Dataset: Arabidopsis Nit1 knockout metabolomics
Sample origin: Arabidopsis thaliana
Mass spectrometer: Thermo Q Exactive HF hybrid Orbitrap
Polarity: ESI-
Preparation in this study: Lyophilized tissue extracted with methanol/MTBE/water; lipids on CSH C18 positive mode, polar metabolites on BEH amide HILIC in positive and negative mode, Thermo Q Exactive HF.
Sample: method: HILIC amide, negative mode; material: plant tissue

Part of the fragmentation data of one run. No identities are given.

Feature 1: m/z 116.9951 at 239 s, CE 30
73.0282,100  99.0075,8

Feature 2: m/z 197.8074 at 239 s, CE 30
160.8414,34  162.8383,93  197.8075,100

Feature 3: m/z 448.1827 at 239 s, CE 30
61.9870,100

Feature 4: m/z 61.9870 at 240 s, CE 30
61.9870,100

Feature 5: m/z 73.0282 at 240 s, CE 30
57.9538,1  69.0632,1  73.0282,100

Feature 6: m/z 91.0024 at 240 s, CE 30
64.8481,75  65.6159,77  70.0293,71  71.2021,100  84.7080,80

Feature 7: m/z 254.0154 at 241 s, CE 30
61.9870,100

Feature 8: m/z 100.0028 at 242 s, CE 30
72.9918,100

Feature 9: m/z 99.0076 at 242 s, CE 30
55.0176,9  71.0125,100  99.0076,56

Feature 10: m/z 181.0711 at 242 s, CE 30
50.9227,10  80.9896,11  92.9188,38  97.9300,9  104.9268,10  125.8723,100  136.8724,11  137.0232,49  151.0015,13  151.8752,24  157.8622,48  164.9436,12  166.0263,67

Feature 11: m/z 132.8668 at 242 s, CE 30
71.0124,1  72.9918,4  75.0072,4  115.0026,4  132.8668,100

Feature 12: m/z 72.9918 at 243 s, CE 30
65.0130,1  66.0044,1  72.9918,100

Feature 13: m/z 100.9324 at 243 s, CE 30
50.9461,2  59.0126,2  72.9921,1  73.0285,3  73.9951,2  100.9324,100

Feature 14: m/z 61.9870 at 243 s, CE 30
61.9870,100

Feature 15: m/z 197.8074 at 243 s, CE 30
160.8414,29  162.8383,81  197.8075,100

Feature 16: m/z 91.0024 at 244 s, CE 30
52.5840,92  53.9563,100  57.7218,82  76.8442,93

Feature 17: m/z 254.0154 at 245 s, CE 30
61.9870,100

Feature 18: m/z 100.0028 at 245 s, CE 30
72.9918,100

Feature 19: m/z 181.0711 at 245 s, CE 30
92.9189,27  93.0340,20  109.0284,15  125.8724,100  136.9104,16  137.0236,71  151.0033,20  151.8754,25  157.8621,69  166.0265,78

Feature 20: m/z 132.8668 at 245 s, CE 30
71.0126,3  72.9919,6  75.0074,6  115.0025,1  132.8668,100

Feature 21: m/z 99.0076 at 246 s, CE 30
55.0176,6  71.0126,100  99.0075,26

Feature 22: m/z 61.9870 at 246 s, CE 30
61.9870,100

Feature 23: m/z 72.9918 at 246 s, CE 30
51.8073,1  56.0519,1  72.9918,100

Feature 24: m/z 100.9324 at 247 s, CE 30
73.0283,3  100.9324,100

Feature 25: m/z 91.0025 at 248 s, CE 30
50.8811,90  53.1041,90  56.6867,89  69.5237,94  71.3140,100

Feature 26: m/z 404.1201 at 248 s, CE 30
61.9870,100

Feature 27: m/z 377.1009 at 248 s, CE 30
61.9871,100  97.9937,43  112.9873,58  127.9980,44  168.0421,67  179.0720,43  248.7380,42  331.1054,69

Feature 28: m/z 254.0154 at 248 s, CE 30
61.9870,100

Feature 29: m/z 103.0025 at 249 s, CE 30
59.0125,100  103.0026,6

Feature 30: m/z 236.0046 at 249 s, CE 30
61.9870,100  142.9976,8

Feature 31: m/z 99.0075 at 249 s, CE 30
53.0021,5  71.0126,100  99.0074,13

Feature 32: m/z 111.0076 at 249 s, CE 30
55.0175,25  83.0126,100  111.0076,29

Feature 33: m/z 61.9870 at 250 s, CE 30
61.9870,100

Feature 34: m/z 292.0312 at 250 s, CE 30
72.9918,100  100.0029,66

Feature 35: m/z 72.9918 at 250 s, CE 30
72.9918,100  73.0282,28

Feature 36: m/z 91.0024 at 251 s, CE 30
51.4359,85  60.5369,93  65.4239,100

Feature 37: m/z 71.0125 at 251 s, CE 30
53.0019,11  68.9969,4  71.0125,100

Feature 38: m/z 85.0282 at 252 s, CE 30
55.0176,100  57.0333,85  58.0376,8  85.0283,63

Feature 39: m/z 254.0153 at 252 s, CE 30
61.9870,100

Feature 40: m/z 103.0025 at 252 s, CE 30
59.0125,100  103.0025,6
